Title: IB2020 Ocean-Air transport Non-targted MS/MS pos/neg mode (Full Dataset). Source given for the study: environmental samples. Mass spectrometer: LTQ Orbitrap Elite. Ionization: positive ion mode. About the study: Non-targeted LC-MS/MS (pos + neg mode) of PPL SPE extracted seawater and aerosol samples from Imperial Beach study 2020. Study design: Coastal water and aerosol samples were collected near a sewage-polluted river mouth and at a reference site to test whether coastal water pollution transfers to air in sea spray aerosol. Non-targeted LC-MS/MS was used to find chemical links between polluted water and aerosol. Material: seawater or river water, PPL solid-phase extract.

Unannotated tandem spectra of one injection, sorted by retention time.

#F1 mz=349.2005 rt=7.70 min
<pre>
109.1007 | 7.0
149.0952 | 5.1
193.0845 | 10.9
203.1058 | 18.5
207.1004 | 5.7
219.1005 | 13.9
221.1164 | 29.4
229.1219 | 6.1
247.0945 | 11.4
249.1109 | 19.8
257.1525 | 16.0
261.1469 | 6.3
265.1049 | 6.5
267.1212 | 24.7
271.1321 | 8.4
271.1666 | 6.8
275.1409 | 8.6
275.1685 | 9.8
276.1704 | 11.3
285.1841 | 17.1
289.1416 | 9.6
289.1789 | 6.8
303.1941 | 14.9
313.1788 | 10.1
317.1397 | 6.1
331.1546 | 7.0
331.1893 | 24.7
349.2021 | 100.0
</pre>

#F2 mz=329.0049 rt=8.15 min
<pre>
98.9836 | 100.0
116.9939 | 7.9
158.1173 | 6.9
174.9918 | 17.9
176.9885 | 8.4
245.1160 | 4.1
251.1435 | 4.1
255.1374 | 5.0
269.1158 | 6.0
269.1519 | 11.3
283.1694 | 9.5
287.1627 | 4.1
297.1494 | 5.6
311.1638 | 14.1
311.2007 | 6.5
</pre>

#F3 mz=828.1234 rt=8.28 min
<pre>
346.1839 | 10.7
386.2162 | 5.8
466.2779 | 10.9
536.3197 | 100.0
538.3348 | 30.6
572.3024 | 9.5
</pre>

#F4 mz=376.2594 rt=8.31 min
<pre>
95.0164 | 1.5
100.0653 | 1.5
107.0849 | 1.7
121.8461 | 1.3
157.8811 | 1.5
167.0108 | 1.7
173.1333 | 1.6
290.3381 | 1.7
293.1844 | 3.6
302.1816 | 2.7
316.1586 | 1.7
343.0169 | 1.5
344.1512 | 3.3
344.1848 | 5.8
376.2563 | 100.0
</pre>

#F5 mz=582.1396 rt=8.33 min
<pre>
456.1723 | 4.3
474.2074 | 9.2
510.1843 | 46.1
546.1608 | 100.0
582.1364 | 16.6
</pre>

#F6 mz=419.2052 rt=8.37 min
<pre>
81.0694 | 2.7
95.0848 | 2.6
109.0639 | 3.2
109.1005 | 2.6
133.1005 | 3.0
135.0795 | 4.1
145.0999 | 2.8
149.0952 | 2.9
151.0748 | 2.9
177.0899 | 2.6
203.1056 | 2.9
209.0780 | 3.0
213.1256 | 2.8
241.1209 | 2.9
267.1365 | 3.5
281.1524 | 3.6
295.1672 | 2.9
309.1469 | 2.7
313.1781 | 3.3
327.1573 | 3.8
341.1721 | 4.0
359.1821 | 2.8
373.1972 | 2.6
383.1773 | 2.7
387.1788 | 7.3
401.1931 | 2.6
407.9949 | 4.0
419.2017 | 100.0
</pre>

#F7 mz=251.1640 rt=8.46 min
<pre>
173.1320 | 5.4
177.0904 | 1.2
177.1272 | 1.3
191.1064 | 2.1
191.1426 | 3.9
195.1142 | 1.1
209.1322 | 1.6
219.1012 | 1.1
219.1374 | 25.7
223.1122 | 1.8
223.1475 | 1.2
233.1145 | 1.9
233.1516 | 2.0
251.1613 | 100.0
</pre>

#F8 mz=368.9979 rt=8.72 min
<pre>
181.0644 | 4.5
187.0379 | 8.5
195.0796 | 10.3
199.0746 | 6.0
223.0744 | 44.4
224.0824 | 4.7
227.0694 | 39.8
241.0850 | 100.0
242.0928 | 30.2
368.9991 | 5.3
</pre>

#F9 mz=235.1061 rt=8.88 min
<pre>
111.0532 | 18.8
151.0385 | 48.5
235.1055 | 100.0
</pre>

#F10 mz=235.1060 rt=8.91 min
<pre>
111.0530 | 16.8
151.0384 | 45.7
235.1052 | 100.0
</pre>

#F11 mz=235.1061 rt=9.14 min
<pre>
111.0530 | 15.9
151.0384 | 43.5
175.0748 | 2.6
175.1112 | 5.8
179.0697 | 4.1
189.1269 | 3.7
217.1216 | 61.2
235.1062 | 100.0
</pre>

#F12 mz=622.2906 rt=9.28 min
<pre>
156.1012 | 4.3
184.0728 | 4.5
432.2636 | 4.3
488.2901 | 6.7
506.3006 | 22.4
524.3113 | 100.0
586.2650 | 4.9
604.2772 | 9.8
622.2868 | 33.1
</pre>

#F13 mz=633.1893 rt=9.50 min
<pre>
56.0199 | 4.2
61.0289 | 4.2
74.0856 | 4.1
123.0809 | 7.5
124.9998 | 10.8
169.0263 | 8.3
184.0737 | 6.7
202.2495 | 4.4
284.3020 | 4.8
328.0447 | 4.1
505.2751 | 100.0
542.7599 | 4.2
633.1815 | 6.7
</pre>

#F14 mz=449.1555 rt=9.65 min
<pre>
383.0939 | 5.5
403.1220 | 20.8
408.1254 | 11.8
421.1325 | 79.9
426.1375 | 100.0
444.1483 | 77.0
449.1509 | 14.9
</pre>

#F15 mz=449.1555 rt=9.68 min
<pre>
383.0959 | 4.8
403.1215 | 17.0
408.1256 | 12.6
421.1322 | 79.3
426.1374 | 100.0
444.1483 | 77.0
449.1514 | 18.1
</pre>

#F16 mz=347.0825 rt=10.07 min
<pre>
107.0702 | 0.9
111.0799 | 1.4
121.1008 | 1.3
123.0795 | 0.9
133.1004 | 1.1
135.0800 | 1.8
149.0593 | 2.8
161.1318 | 1.0
163.1114 | 1.1
171.1160 | 1.0
187.1116 | 1.0
196.1240 | 0.9
220.1449 | 1.5
231.1356 | 1.8
245.1524 | 1.0
251.1432 | 2.9
269.1537 | 1.6
273.1875 | 1.0
279.9909 | 1.4
287.2004 | 1.6
303.9928 | 0.9
311.8964 | 1.1
315.1952 | 1.8
323.9992 | 1.0
329.1758 | 1.8
329.2101 | 2.0
339.8970 | 1.0
347.0809 | 100.0
</pre>

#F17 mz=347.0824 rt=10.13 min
<pre>
61.9584 | 0.7
95.0850 | 1.1
123.0798 | 1.0
123.1157 | 1.0
133.1004 | 0.9
137.0959 | 0.6
145.1003 | 1.0
151.1108 | 0.6
157.1009 | 0.6
159.1162 | 1.1
163.1093 | 0.8
182.8415 | 0.7
191.1059 | 1.0
203.1418 | 0.6
217.1216 | 1.1
223.1102 | 0.8
237.1262 | 1.1
238.0854 | 0.6
251.1411 | 1.1
255.1734 | 0.9
259.1314 | 0.9
266.1638 | 0.6
282.1007 | 0.7
297.1817 | 1.0
301.1413 | 0.6
315.1947 | 1.3
315.2299 | 0.8
347.0814 | 100.0
</pre>

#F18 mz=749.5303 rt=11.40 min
<pre>
104.1061 | 6.7
146.9813 | 6.8
235.0336 | 13.6
279.0594 | 46.7
323.0851 | 52.9
337.2693 | 7.8
355.2805 | 33.3
367.1089 | 5.2
381.2954 | 7.3
385.1769 | 48.1
386.1800 | 30.2
387.1762 | 43.1
399.3064 | 87.0
417.2304 | 5.3
435.2485 | 13.0
443.3321 | 49.3
461.2583 | 4.0
473.3431 | 10.8
479.2730 | 14.6
501.3728 | 7.1
505.2830 | 4.4
523.2890 | 5.1
567.3168 | 4.4
749.5276 | 100.0
</pre>

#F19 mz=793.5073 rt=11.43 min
<pre>
150.8521 | 3.0
235.0344 | 4.0
279.0590 | 43.6
313.2381 | 6.3
321.3883 | 3.9
323.0851 | 59.9
337.2704 | 11.5
355.2793 | 11.0
356.9160 | 2.9
367.1111 | 31.9
381.2982 | 6.2
399.3062 | 56.9
411.1379 | 6.2
425.3236 | 3.1
435.2469 | 7.0
443.3318 | 53.6
461.2655 | 4.4
479.2716 | 6.7
481.2740 | 20.1
487.3571 | 27.0
505.2856 | 2.8
517.3696 | 4.9
523.2960 | 6.5
535.3200 | 9.3
624.5217 | 2.7
652.6739 | 3.0
681.3701 | 5.4
793.5132 | 100.0
</pre>

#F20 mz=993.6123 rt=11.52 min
<pre>
53.0267 | 2.0
68.9358 | 1.9
78.0385 | 2.0
82.0405 | 1.9
87.0005 | 2.3
96.9828 | 2.4
117.9642 | 2.2
169.1927 | 2.1
171.1985 | 2.5
177.1651 | 2.7
280.9770 | 2.2
281.9236 | 2.2
313.2388 | 9.9
390.3531 | 2.4
414.1767 | 2.4
481.2734 | 18.2
520.4233 | 2.0
535.3230 | 12.4
545.3006 | 2.0
617.1027 | 2.3
652.4214 | 3.6
681.3794 | 9.0
721.7730 | 2.3
735.4120 | 4.2
812.6063 | 2.6
881.4713 | 3.8
993.6074 | 100.0
</pre>

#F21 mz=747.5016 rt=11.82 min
<pre>
104.1063 | 8.3
132.1015 | 4.5
285.2401 | 5.8
385.1767 | 100.0
403.1845 | 4.2
469.2749 | 43.5
519.2901 | 20.0
747.4955 | 40.2
</pre>

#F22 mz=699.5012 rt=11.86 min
<pre>
74.8908 | 4.1
74.9440 | 4.9
77.9585 | 4.1
85.1006 | 5.5
89.0588 | 10.6
104.9996 | 15.8
106.9745 | 4.4
134.0754 | 4.6
141.0273 | 4.1
176.1563 | 4.5
195.8445 | 4.5
197.8633 | 4.8
231.0633 | 5.0
239.7822 | 4.5
281.9298 | 4.7
309.1590 | 4.5
343.9055 | 4.3
352.6707 | 4.9
373.8177 | 4.5
432.2785 | 4.5
501.7017 | 4.2
511.3611 | 8.6
658.0943 | 5.1
699.4970 | 100.0
</pre>

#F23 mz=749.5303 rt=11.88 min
<pre>
52.9860 | 2.9
104.1058 | 6.1
111.8917 | 3.0
112.9640 | 2.8
133.0181 | 2.9
182.8321 | 3.0
235.0324 | 8.4
235.8624 | 3.1
239.8432 | 3.1
278.3290 | 2.9
279.0594 | 35.5
323.0856 | 41.9
337.2684 | 7.3
343.8615 | 3.1
355.2789 | 28.6
367.1087 | 9.9
385.1765 | 7.6
386.1784 | 3.9
387.1710 | 2.9
399.3060 | 61.5
435.2432 | 7.1
443.3318 | 40.4
473.3376 | 10.0
479.2727 | 15.0
501.3682 | 7.8
526.4528 | 2.8
561.4166 | 3.2
749.5260 | 100.0
</pre>

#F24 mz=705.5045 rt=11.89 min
<pre>
87.1027 | 2.6
121.9576 | 2.8
137.9954 | 3.1
146.9819 | 5.7
169.0476 | 4.7
169.8967 | 2.9
207.7820 | 2.8
235.0328 | 15.4
255.1069 | 2.8
279.0590 | 30.2
323.0864 | 11.7
334.1005 | 2.7
337.2711 | 7.1
355.2803 | 48.6
367.2236 | 2.8
399.3063 | 58.0
417.2369 | 6.1
429.3172 | 9.7
435.2451 | 15.5
457.3461 | 9.8
479.2749 | 10.6
509.2811 | 4.6
523.2982 | 5.1
529.6082 | 2.6
627.3793 | 3.0
655.3861 | 2.8
666.6451 | 2.8
705.4978 | 100.0
</pre>

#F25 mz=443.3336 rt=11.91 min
<pre>
80.9474 | 1.2
385.1764 | 28.4
443.3382 | 100.0
</pre>

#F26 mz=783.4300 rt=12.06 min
<pre>
270.9845 | 11.1
273.1790 | 9.3
329.0268 | 5.3
555.2180 | 100.0
556.2211 | 22.2
783.4250 | 43.1
</pre>

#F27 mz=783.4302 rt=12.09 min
<pre>
270.9849 | 10.8
273.1793 | 9.7
329.0266 | 4.6
555.2188 | 100.0
556.2219 | 22.7
783.4263 | 44.7
</pre>

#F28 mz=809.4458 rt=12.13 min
<pre>
270.9850 | 16.6
273.1788 | 6.8
299.1948 | 9.3
329.0260 | 10.0
555.2188 | 100.0
556.2236 | 5.3
581.2345 | 57.3
809.4404 | 65.8
</pre>

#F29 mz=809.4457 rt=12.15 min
<pre>
270.9847 | 17.4
273.1788 | 6.9
299.1945 | 8.6
329.0265 | 10.7
555.2186 | 100.0
556.2213 | 8.7
581.2340 | 60.1
582.2392 | 5.3
809.4410 | 62.5
</pre>

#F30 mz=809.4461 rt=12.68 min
<pre>
270.9847 | 20.0
273.1782 | 10.2
288.9957 | 5.9
299.1953 | 10.8
329.0254 | 8.8
555.2183 | 100.0
581.2340 | 78.6
809.4402 | 85.2
</pre>
